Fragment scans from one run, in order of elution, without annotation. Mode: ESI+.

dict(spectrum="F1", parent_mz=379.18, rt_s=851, moz=np.array([315.154, 319.058, 332.986, 334.129, 335.131, 343.179, 351.098, 360.134, 361.105, 362.118]), abundance=np.array([5, 6, 18, 10, 4, 17, 5, 7, 100, 10]))

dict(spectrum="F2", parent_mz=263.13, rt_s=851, moz=np.array([175.089, 199.113, 203.038, 217.074, 219.018, 221.075, 227.210, 235.086, 245.034, 246.037]), abundance=np.array([5, 5, 11, 21, 7, 11, 4, 9, 100, 6]))

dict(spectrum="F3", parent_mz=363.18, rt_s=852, moz=np.array([285.292, 299.221, 303.168, 317.076, 318.192, 327.122, 335.301, 344.166, 345.115, 346.063]), abundance=np.array([5, 5, 5, 18, 7, 19, 5, 6, 100, 10]))

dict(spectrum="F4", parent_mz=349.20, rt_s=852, moz=np.array([285.253, 289.011, 303.035, 304.087, 305.019, 313.218, 317.143, 331.152, 332.053]), abundance=np.array([8, 5, 20, 5, 5, 16, 4, 100, 8]))

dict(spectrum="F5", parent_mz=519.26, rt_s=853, moz=np.array([457.221, 465.203, 473.186, 474.015, 483.030, 484.064, 500.417, 501.083, 502.195, 509.853]), abundance=np.array([9, 11, 14, 10, 35, 7, 12, 100, 39, 6]))

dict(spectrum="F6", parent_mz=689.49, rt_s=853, moz=np.array([610.235, 613.334, 628.159, 642.770, 645.152, 645.987, 653.191, 654.139, 657.346, 659.400, 661.853, 671.160, 672.070, 679.639]), abundance=np.array([7, 6, 8, 8, 23, 7, 20, 7, 7, 10, 11, 100, 26, 7]))

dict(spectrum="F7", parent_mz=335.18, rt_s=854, moz=np.array([271.247, 275.115, 281.079, 289.105, 299.081, 307.117, 317.079, 318.195]), abundance=np.array([7, 6, 4, 15, 15, 5, 100, 5]))

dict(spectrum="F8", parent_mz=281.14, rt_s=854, moz=np.array([189.099, 203.030, 205.158, 217.171, 221.141, 224.947, 235.114, 237.210, 239.067, 244.978, 249.033, 253.092, 263.033, 264.075]), abundance=np.array([7, 5, 16, 5, 12, 36, 33, 8, 8, 16, 6, 15, 100, 5]))

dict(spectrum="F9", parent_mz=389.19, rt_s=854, moz=np.array([309.007, 311.156, 317.190, 325.140, 327.238, 329.102, 335.228, 343.088, 344.058, 345.152, 353.069, 357.229, 371.103, 372.263]), abundance=np.array([4, 5, 5, 9, 4, 4, 5, 15, 5, 9, 14, 11, 100, 7]))

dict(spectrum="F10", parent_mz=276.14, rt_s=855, moz=np.array([215.981, 230.070, 231.217, 231.911, 234.053, 243.979, 247.179, 248.191, 258.117, 259.041]), abundance=np.array([13, 11, 6, 8, 7, 5, 6, 12, 100, 13]))

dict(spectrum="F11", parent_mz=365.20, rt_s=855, moz=np.array([283.064, 301.168, 305.162, 319.121, 320.174, 321.122, 329.065, 346.268, 347.089, 348.159]), abundance=np.array([4, 8, 4, 18, 8, 7, 17, 11, 100, 13]))

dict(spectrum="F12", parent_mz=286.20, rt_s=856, moz=np.array([159.983, 161.062, 226.071, 240.087, 241.930, 268.079, 269.033]), abundance=np.array([9, 6, 100, 21, 5, 32, 20]))

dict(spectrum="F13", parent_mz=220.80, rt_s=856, moz=np.array([149.066, 161.017, 165.016, 174.062, 175.104, 176.136, 177.053, 178.091, 179.063, 185.217, 192.114, 193.136, 202.055, 202.992]), abundance=np.array([6, 11, 6, 5, 14, 7, 9, 14, 12, 7, 20, 13, 100, 100]))

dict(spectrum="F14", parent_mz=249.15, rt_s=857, moz=np.array([189.047, 203.049, 205.071, 207.004, 213.058, 221.130, 231.010]), abundance=np.array([13, 13, 8, 8, 8, 7, 100]))

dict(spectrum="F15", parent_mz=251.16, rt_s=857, moz=np.array([187.020, 189.083, 191.044, 205.083, 209.092, 215.118, 223.095, 233.088, 234.042]), abundance=np.array([6, 5, 12, 21, 9, 10, 7, 100, 6]))

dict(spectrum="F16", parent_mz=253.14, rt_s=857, moz=np.array([192.943, 197.088, 207.041, 209.088, 211.086, 217.073, 225.045, 234.193, 235.052, 236.102]), abundance=np.array([10, 5, 15, 7, 7, 12, 7, 4, 100, 5]))

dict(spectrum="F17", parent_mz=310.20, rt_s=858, moz=np.array([236.094, 250.055, 264.004, 265.207, 266.202, 267.129, 267.999, 274.129, 275.080, 278.160, 282.116, 292.027, 293.159]), abundance=np.array([5, 12, 15, 35, 7, 5, 4, 9, 6, 7, 7, 100, 30]))

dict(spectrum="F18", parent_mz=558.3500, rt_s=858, moz=np.array([215.140, 435.075, 496.236, 512.197, 513.255, 514.278, 515.257, 522.429, 523.175, 531.103, 539.310, 540.163, 541.099, 548.877]), abundance=np.array([21, 9, 6, 5, 8, 9, 4, 5, 78, 6, 4, 61, 100, 7]))

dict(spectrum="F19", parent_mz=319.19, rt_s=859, moz=np.array([241.149, 257.069, 259.141, 273.067, 275.136, 283.187, 291.186, 301.048]), abundance=np.array([5, 4, 8, 19, 11, 12, 10, 100]))

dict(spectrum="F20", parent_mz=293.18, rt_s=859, moz=np.array([199.100, 229.279, 233.022, 237.080, 246.980, 248.248, 249.168, 251.048, 257.092, 263.056, 265.021, 275.115, 276.089]), abundance=np.array([6, 7, 8, 6, 14, 4, 4, 5, 13, 4, 7, 100, 11]))

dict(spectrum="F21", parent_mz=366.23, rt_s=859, moz=np.array([287.124, 303.082, 304.310, 306.225, 316.147, 320.085, 321.005, 323.223, 330.117, 331.085, 334.232, 347.182, 348.120, 349.009]), abundance=np.array([13, 8, 4, 8, 5, 13, 37, 7, 12, 18, 8, 11, 100, 92]))

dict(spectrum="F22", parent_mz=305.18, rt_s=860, moz=np.array([241.146, 243.160, 245.092, 247.064, 259.129, 261.021, 263.080, 269.091, 277.130, 286.293, 287.111]), abundance=np.array([6, 4, 8, 5, 14, 7, 4, 14, 7, 4, 100]))

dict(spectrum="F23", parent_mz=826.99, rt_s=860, moz=np.array([531.148, 562.867, 575.924, 582.060, 746.343, 764.440, 781.077, 788.240, 790.212, 791.211, 808.154, 809.091, 810.139, 817.941]), abundance=np.array([13, 13, 8, 9, 11, 8, 9, 9, 13, 14, 98, 100, 8, 9]))

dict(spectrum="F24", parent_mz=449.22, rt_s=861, moz=np.array([303.149, 385.158, 389.020, 403.160, 404.177, 405.112, 406.234, 413.122, 417.127, 421.090, 430.380, 431.127, 432.007, 440.213]), abundance=np.array([6, 11, 6, 15, 6, 7, 4, 22, 5, 6, 23, 100, 21, 5]))

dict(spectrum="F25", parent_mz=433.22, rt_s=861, moz=np.array([369.203, 373.144, 387.218, 388.029, 389.174, 397.214, 415.045, 416.169]), abundance=np.array([6, 7, 14, 6, 6, 15, 100, 13]))

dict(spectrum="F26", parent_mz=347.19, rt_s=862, moz=np.array([255.075, 283.030, 285.072, 286.987, 301.120, 311.154, 328.976, 330.201]), abundance=np.array([4, 9, 5, 8, 22, 12, 100, 5]))

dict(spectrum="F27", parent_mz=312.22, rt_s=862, moz=np.array([164.954, 180.094, 236.016, 248.257, 249.131, 252.128, 266.121, 267.099, 276.271, 277.182, 280.296, 284.102, 294.045, 295.044]), abundance=np.array([5, 5, 5, 7, 9, 19, 8, 48, 7, 12, 4, 6, 100, 78]))

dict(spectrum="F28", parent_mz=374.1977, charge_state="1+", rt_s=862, moz=np.array([169.152, 248.104, 310.140, 311.043, 312.206, 314.102, 328.043, 329.056, 330.123, 338.138, 342.118, 355.214, 356.159, 357.187]), abundance=np.array([5, 10, 6, 7, 38, 5, 22, 19, 7, 25, 5, 13, 100, 33]))

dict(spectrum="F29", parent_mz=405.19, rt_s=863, moz=np.array([341.055, 343.054, 345.268, 351.112, 359.199, 360.207, 361.166, 369.132, 377.142, 387.077, 388.134]), abundance=np.array([10, 4, 7, 6, 14, 5, 9, 17, 6, 100, 11]))

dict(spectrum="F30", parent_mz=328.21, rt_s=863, moz=np.array([154.994, 264.950, 266.195, 268.161, 282.216, 283.076, 284.031, 284.690, 287.067, 291.934, 292.984, 300.374, 310.063, 311.026]), abundance=np.array([26, 10, 5, 7, 15, 100, 11, 5, 6, 8, 15, 5, 95, 64]))

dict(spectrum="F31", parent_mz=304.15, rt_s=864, moz=np.array([232.046, 243.193, 244.116, 258.260, 259.068, 260.074, 261.099, 261.974, 268.103, 276.164, 285.241, 286.121, 287.047]), abundance=np.array([4, 5, 7, 10, 9, 9, 15, 7, 9, 12, 17, 100, 18]))

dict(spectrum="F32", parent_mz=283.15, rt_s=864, moz=np.array([223.021, 225.053, 237.028, 247.013, 255.105, 265.078, 266.083]), abundance=np.array([20, 22, 8, 7, 6, 100, 5]))

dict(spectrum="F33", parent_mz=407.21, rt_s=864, moz=np.array([279.119, 343.142, 345.138, 347.230, 353.240, 360.961, 362.146, 362.995, 371.123, 389.127, 389.996]), abundance=np.array([4, 5, 5, 6, 5, 17, 10, 8, 16, 100, 11]))

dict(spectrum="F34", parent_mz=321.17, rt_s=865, moz=np.array([257.167, 261.076, 275.108, 277.093, 285.138, 293.168, 303.090]), abundance=np.array([7, 8, 13, 6, 16, 5, 100]))

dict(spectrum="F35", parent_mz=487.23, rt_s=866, moz=np.array([424.053, 425.395, 441.139, 442.361, 443.068, 451.087, 459.228, 468.200, 469.129, 470.140]), abundance=np.array([5, 4, 10, 6, 8, 21, 5, 8, 100, 10]))

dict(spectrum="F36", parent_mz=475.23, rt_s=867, moz=np.array([393.093, 395.207, 411.174, 429.045, 430.199, 430.995, 439.175, 443.222, 456.245, 457.153, 458.169]), abundance=np.array([5, 5, 7, 14, 7, 5, 20, 7, 25, 100, 19]))

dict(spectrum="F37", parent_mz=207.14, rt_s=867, moz=np.array([109.009, 123.086, 137.023, 146.970, 149.035, 151.080, 161.016, 162.965, 165.057, 171.076, 175.043, 179.009, 189.050, 190.116]), abundance=np.array([4, 4, 100, 11, 25, 6, 12, 8, 22, 6, 5, 12, 68, 5]))

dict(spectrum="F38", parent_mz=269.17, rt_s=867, moz=np.array([195.034, 197.101, 209.009, 211.032, 223.057, 225.135, 227.016, 233.114, 240.993, 250.997, 252.110]), abundance=np.array([4, 4, 12, 4, 17, 6, 4, 14, 10, 100, 6]))

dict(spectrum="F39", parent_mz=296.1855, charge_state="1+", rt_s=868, moz=np.array([145.944, 159.044, 160.071, 236.083, 237.002, 250.134, 251.017, 252.128, 253.150, 259.910, 261.154, 268.129, 278.006, 279.010]), abundance=np.array([5, 14, 16, 45, 8, 21, 15, 11, 5, 8, 7, 10, 100, 68]))

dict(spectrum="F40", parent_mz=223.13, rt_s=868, moz=np.array([80.997, 84.978, 121.028, 139.022, 161.078, 163.059, 165.111, 177.097, 179.104, 181.018, 187.125, 195.029, 205.037]), abundance=np.array([5, 7, 8, 16, 5, 21, 7, 21, 7, 13, 5, 8, 100]))

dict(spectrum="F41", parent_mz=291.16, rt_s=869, moz=np.array([231.108, 233.074, 245.117, 247.124, 255.100, 263.292, 272.972]), abundance=np.array([6, 5, 20, 9, 10, 5, 100]))

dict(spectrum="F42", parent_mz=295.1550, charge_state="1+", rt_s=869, moz=np.array([159.030, 160.098, 235.169, 236.968, 249.036, 250.050, 251.159, 259.132, 266.975, 277.090, 278.025]), abundance=np.array([30, 6, 5, 5, 18, 4, 5, 13, 9, 100, 5]))

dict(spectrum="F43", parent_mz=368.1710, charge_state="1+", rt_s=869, moz=np.array([161.107, 236.209, 305.214, 308.159, 322.098, 323.105, 324.260, 332.080, 333.047, 340.098, 349.163, 350.146, 351.077, 368.166]), abundance=np.array([7, 7, 13, 100, 30, 41, 9, 15, 24, 8, 16, 91, 98, 6]))

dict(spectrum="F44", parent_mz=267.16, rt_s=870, moz=np.array([161.171, 189.080, 203.111, 207.130, 220.990, 223.126, 225.085, 231.125, 239.106, 249.030, 250.141]), abundance=np.array([4, 4, 4, 5, 15, 5, 8, 17, 6, 100, 6]))

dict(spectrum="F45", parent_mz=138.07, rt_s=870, moz=np.array([95.998, 96.854, 100.065, 109.997, 110.983, 120.070, 120.848, 123.033]), abundance=np.array([100, 60, 6, 45, 6, 43, 26, 8]))

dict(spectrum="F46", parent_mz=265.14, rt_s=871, moz=np.array([194.985, 201.063, 205.057, 207.117, 219.094, 221.089, 223.066, 229.021, 237.049, 247.000, 248.005]), abundance=np.array([4, 5, 11, 5, 22, 9, 5, 9, 13, 100, 5]))

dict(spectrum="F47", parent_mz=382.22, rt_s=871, moz=np.array([318.153, 319.166, 320.045, 321.163, 336.291, 337.071, 338.075, 339.024, 346.260, 347.092, 350.032, 354.190, 364.126, 365.130]), abundance=np.array([9, 7, 10, 6, 8, 23, 26, 9, 22, 28, 10, 10, 98, 100]))

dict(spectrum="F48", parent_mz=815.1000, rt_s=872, moz=np.array([407.351, 474.140, 514.256, 556.654, 590.911, 743.007, 753.690, 761.235, 770.456, 771.251, 778.102, 790.113, 796.341, 797.238]), abundance=np.array([11, 6, 5, 5, 7, 7, 10, 6, 19, 11, 15, 5, 100, 55]))

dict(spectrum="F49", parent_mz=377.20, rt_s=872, moz=np.array([313.255, 314.990, 316.920, 331.016, 332.242, 333.197, 341.123, 349.164, 358.097, 359.074, 360.011]), abundance=np.array([8, 5, 4, 31, 8, 6, 22, 5, 18, 100, 11]))

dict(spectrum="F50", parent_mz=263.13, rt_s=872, moz=np.array([189.087, 203.258, 207.049, 217.131, 219.201, 221.011, 227.025, 235.087, 245.062]), abundance=np.array([4, 13, 5, 20, 5, 10, 13, 9, 100]))

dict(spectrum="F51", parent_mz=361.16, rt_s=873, moz=np.array([289.170, 297.051, 315.105, 317.201, 325.075, 333.253, 342.147, 342.998, 344.062]), abundance=np.array([4, 9, 13, 6, 15, 5, 9, 100, 7]))

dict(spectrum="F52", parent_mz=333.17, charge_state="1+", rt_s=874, moz=np.array([269.147, 271.056, 272.999, 287.104, 288.979, 297.168, 305.043, 315.055]), abundance=np.array([8, 7, 6, 24, 4, 13, 4, 100]))

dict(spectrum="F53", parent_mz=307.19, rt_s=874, moz=np.array([108.868, 207.016, 247.057, 249.156, 261.072, 265.220, 271.094, 279.252, 288.116, 289.032, 290.100]), abundance=np.array([6, 5, 8, 11, 15, 4, 14, 5, 4, 100, 13]))

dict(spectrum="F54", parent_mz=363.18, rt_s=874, moz=np.array([299.021, 303.156, 317.079, 318.132, 319.211, 327.031, 344.165, 345.075, 346.096]), abundance=np.array([6, 6, 17, 6, 5, 20, 7, 100, 8]))

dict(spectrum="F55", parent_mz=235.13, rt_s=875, moz=np.array([171.200, 173.108, 175.088, 179.016, 189.101, 191.189, 193.118, 199.049, 207.005, 217.019, 218.104]), abundance=np.array([4, 6, 18, 20, 18, 8, 7, 5, 10, 100, 6]))

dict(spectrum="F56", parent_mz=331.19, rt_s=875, moz=np.array([267.235, 271.126, 285.111, 287.098, 288.984, 295.112, 299.076, 303.123, 313.133, 314.102]), abundance=np.array([9, 11, 15, 7, 7, 10, 5, 6, 100, 16]))

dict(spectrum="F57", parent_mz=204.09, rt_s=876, moz=np.array([125.985, 144.073, 158.013, 160.045, 161.073, 162.079, 167.922, 176.052, 185.942, 187.111, 189.057]), abundance=np.array([33, 5, 5, 6, 7, 14, 20, 14, 100, 4, 4]))

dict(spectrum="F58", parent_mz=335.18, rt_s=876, moz=np.array([257.228, 271.074, 289.096, 299.076, 317.059]), abundance=np.array([4, 4, 10, 12, 100]))

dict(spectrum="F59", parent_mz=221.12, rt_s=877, moz=np.array([136.948, 161.075, 163.066, 164.972, 175.041, 203.016]), abundance=np.array([26, 4, 9, 100, 5, 81]))

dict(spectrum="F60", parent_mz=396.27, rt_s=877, moz=np.array([260.281, 278.325, 288.289, 306.197, 324.204, 350.239, 351.145, 360.237, 361.019, 378.229, 379.099]), abundance=np.array([9, 5, 6, 38, 100, 28, 10, 5, 11, 40, 24]))

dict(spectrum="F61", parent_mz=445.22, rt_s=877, moz=np.array([363.116, 373.189, 381.197, 383.246, 385.255, 399.109, 400.126, 401.130, 409.161, 413.041, 417.203, 426.254, 427.136, 428.104]), abundance=np.array([5, 5, 7, 5, 7, 10, 6, 6, 14, 4, 5, 13, 100, 21]))

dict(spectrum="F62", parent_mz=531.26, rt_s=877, moz=np.array([385.263, 448.989, 467.053, 469.162, 485.195, 487.023, 494.245, 495.251, 499.182, 512.321, 513.099, 514.190]), abundance=np.array([4, 4, 7, 5, 11, 6, 4, 16, 4, 7, 100, 19]))

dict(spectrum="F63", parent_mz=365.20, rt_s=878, moz=np.array([300.922, 305.096, 319.105, 320.224, 321.124, 329.105, 330.007, 337.049, 346.096, 347.085, 348.050]), abundance=np.array([6, 6, 14, 7, 4, 13, 4, 6, 5, 100, 13]))

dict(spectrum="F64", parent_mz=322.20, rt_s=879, moz=np.array([192.030, 260.095, 262.113, 276.088, 277.032, 278.114, 286.125, 294.131, 304.156, 305.115]), abundance=np.array([4, 6, 10, 12, 12, 11, 7, 11, 100, 39]))

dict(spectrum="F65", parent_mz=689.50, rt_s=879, moz=np.array([437.215, 615.309, 627.353, 635.017, 636.395, 643.226, 644.232, 644.919, 645.422, 653.137, 653.984, 659.262, 671.091, 672.055]), abundance=np.array([7, 8, 11, 5, 8, 9, 8, 7, 8, 19, 13, 6, 100, 59]))

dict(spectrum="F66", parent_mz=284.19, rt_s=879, moz=np.array([222.108, 223.885, 238.193, 238.965, 240.975, 242.229, 249.110, 253.953, 256.194, 266.047, 266.999]), abundance=np.array([5, 6, 6, 11, 5, 9, 4, 4, 8, 76, 100]))

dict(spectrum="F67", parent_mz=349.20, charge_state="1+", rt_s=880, moz=np.array([285.052, 287.248, 289.044, 292.852, 303.091, 304.963, 313.104, 331.024, 332.002]), abundance=np.array([5, 5, 5, 4, 17, 4, 16, 100, 10]))

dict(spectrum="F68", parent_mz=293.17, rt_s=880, moz=np.array([219.091, 233.148, 247.206, 251.023, 257.093, 261.142, 265.165, 275.136, 276.146]), abundance=np.array([5, 8, 14, 4, 16, 4, 6, 100, 6]))

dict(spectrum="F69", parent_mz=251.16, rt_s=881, moz=np.array([147.017, 173.142, 176.983, 187.162, 190.975, 205.068, 207.106, 209.042, 215.086, 223.100, 233.073]), abundance=np.array([5, 4, 4, 6, 6, 23, 5, 5, 15, 7, 100]))

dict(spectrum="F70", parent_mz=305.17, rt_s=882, moz=np.array([207.068, 245.176, 247.159, 249.066, 259.041, 260.052, 260.992, 263.045, 269.142, 277.063, 287.099, 288.161]), abundance=np.array([8, 9, 5, 5, 15, 4, 6, 4, 13, 5, 100, 5]))

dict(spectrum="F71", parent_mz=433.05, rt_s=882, moz=np.array([243.268, 244.046, 280.189, 287.080, 369.122, 370.932, 379.183, 387.132, 388.154, 389.080, 396.212, 397.121, 414.079, 415.072]), abundance=np.array([9, 21, 6, 8, 7, 13, 6, 14, 7, 7, 7, 26, 37, 100]))

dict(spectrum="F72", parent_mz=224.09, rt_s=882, moz=np.array([121.027, 126.003, 163.003, 164.110, 164.894, 177.087, 178.069, 180.107, 182.027, 182.881, 192.085, 196.231, 205.137, 206.023]), abundance=np.array([6, 7, 6, 9, 20, 13, 12, 10, 5, 15, 65, 6, 27, 100]))

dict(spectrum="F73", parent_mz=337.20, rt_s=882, moz=np.array([273.072, 275.224, 277.192, 291.036, 295.165, 301.091, 319.051, 320.034]), abundance=np.array([7, 4, 5, 12, 4, 16, 100, 9]))

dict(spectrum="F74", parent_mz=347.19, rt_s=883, moz=np.array([282.984, 285.177, 287.014, 301.263, 303.184, 311.119, 319.097, 329.009, 330.004]), abundance=np.array([8, 4, 11, 15, 5, 22, 5, 100, 9]))

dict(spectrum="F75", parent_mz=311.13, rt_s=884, moz=np.array([225.116, 251.078, 265.013, 275.229, 283.110, 292.993, 294.106]), abundance=np.array([8, 6, 28, 10, 6, 100, 5]))

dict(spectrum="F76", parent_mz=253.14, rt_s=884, moz=np.array([175.062, 190.990, 193.043, 195.179, 197.173, 206.999, 211.048, 217.065, 225.197, 235.041, 236.001]), abundance=np.array([4, 4, 6, 9, 6, 14, 5, 9, 4, 100, 9]))

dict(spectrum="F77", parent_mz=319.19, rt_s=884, moz=np.array([255.146, 259.147, 273.044, 275.149, 283.154, 291.051, 301.117]), abundance=np.array([8, 7, 16, 7, 19, 9, 100]))

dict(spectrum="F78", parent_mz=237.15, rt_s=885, moz=np.array([159.112, 163.029, 173.023, 177.089, 179.071, 181.060, 191.068, 193.051, 194.931, 201.035, 209.201, 219.057]), abundance=np.array([23, 9, 9, 22, 8, 7, 33, 7, 6, 7, 10, 100]))

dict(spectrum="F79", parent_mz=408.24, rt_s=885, moz=np.array([326.202, 327.297, 344.997, 346.363, 348.168, 362.126, 363.112, 364.201, 372.309, 373.008, 377.349, 380.216, 390.126, 391.102]), abundance=np.array([5, 6, 19, 4, 5, 11, 40, 8, 10, 14, 7, 6, 100, 61]))

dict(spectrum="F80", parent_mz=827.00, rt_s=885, moz=np.array([418.018, 523.000, 641.607, 700.335, 714.204, 728.172, 746.813, 753.284, 771.926, 773.396, 790.160, 791.120, 808.099, 809.090]), abundance=np.array([9, 17, 10, 10, 10, 9, 12, 11, 16, 10, 17, 14, 73, 100]))

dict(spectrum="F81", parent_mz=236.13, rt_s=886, moz=np.array([151.949, 162.131, 162.930, 176.105, 176.999, 179.087, 180.132, 190.050, 192.041, 194.052, 204.256, 208.090, 218.020, 219.230]), abundance=np.array([11, 18, 20, 7, 7, 8, 18, 60, 39, 10, 7, 32, 100, 9]))

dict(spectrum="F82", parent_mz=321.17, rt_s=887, moz=np.array([233.126, 257.193, 259.228, 261.080, 275.107, 277.112, 285.123, 293.189, 303.115, 303.979]), abundance=np.array([12, 9, 4, 9, 18, 6, 19, 8, 100, 7]))

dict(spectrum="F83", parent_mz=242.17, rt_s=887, moz=np.array([162.884, 181.045, 182.202, 186.232, 196.096, 198.137, 200.206, 201.037, 204.045, 206.043, 214.155, 224.047, 225.132, 227.067]), abundance=np.array([6, 93, 13, 7, 11, 4, 16, 8, 4, 7, 22, 100, 30, 5]))

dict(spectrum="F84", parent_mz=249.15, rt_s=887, moz=np.array([175.094, 189.146, 203.058, 207.175, 213.093, 221.096, 230.999]), abundance=np.array([5, 6, 18, 5, 9, 6, 100]))

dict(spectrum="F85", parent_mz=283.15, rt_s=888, moz=np.array([205.171, 207.160, 211.008, 223.205, 237.120, 247.097, 255.138, 265.013, 266.101]), abundance=np.array([5, 4, 5, 8, 10, 19, 8, 100, 10]))

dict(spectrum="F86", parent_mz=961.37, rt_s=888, moz=np.array([450.305, 497.230, 505.584, 574.338, 586.066, 650.990, 744.378, 915.048, 916.762, 930.101, 933.784, 941.423, 942.280, 943.251]), abundance=np.array([26, 18, 22, 19, 24, 34, 22, 25, 24, 17, 47, 24, 40, 100]))

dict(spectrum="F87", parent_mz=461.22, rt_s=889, moz=np.array([333.229, 381.214, 397.028, 415.077, 416.271, 417.190, 425.066, 442.253, 443.098, 444.077]), abundance=np.array([4, 4, 7, 16, 4, 6, 20, 18, 100, 15]))

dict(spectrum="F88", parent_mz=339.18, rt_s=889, moz=np.array([279.062, 293.152, 294.028, 295.167, 303.083, 307.161, 311.091, 321.113, 321.944]), abundance=np.array([10, 7, 7, 11, 11, 4, 6, 100, 13]))

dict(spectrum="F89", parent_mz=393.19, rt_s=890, moz=np.array([319.161, 331.184, 347.159, 349.029, 357.137, 361.198, 375.070, 376.057]), abundance=np.array([9, 5, 14, 10, 22, 5, 100, 10]))

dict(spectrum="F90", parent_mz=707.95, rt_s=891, moz=np.array([608.076, 616.183, 635.674, 646.329, 663.137, 664.242, 671.127, 672.194, 672.909, 675.324, 676.223, 689.149, 690.326, 698.573]), abundance=np.array([7, 7, 6, 5, 13, 14, 5, 11, 7, 13, 6, 100, 73, 9]))

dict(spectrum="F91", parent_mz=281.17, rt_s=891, moz=np.array([175.073, 193.023, 217.077, 220.939, 235.074, 237.151, 239.035, 245.245, 253.137, 263.070, 263.969]), abundance=np.array([5, 4, 9, 4, 22, 6, 5, 12, 7, 100, 5]))

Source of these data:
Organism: Spheciospongia vesparium
MS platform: 7T LTQ FT Ultra, Thermo Fisher Scientific
Sample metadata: material: seawater dissolved organic matter extract; method: reverse phase LC, positive ESI, FT-ICR; setting: near-shore hard bottom reef; treatment: inhalant reef water
Data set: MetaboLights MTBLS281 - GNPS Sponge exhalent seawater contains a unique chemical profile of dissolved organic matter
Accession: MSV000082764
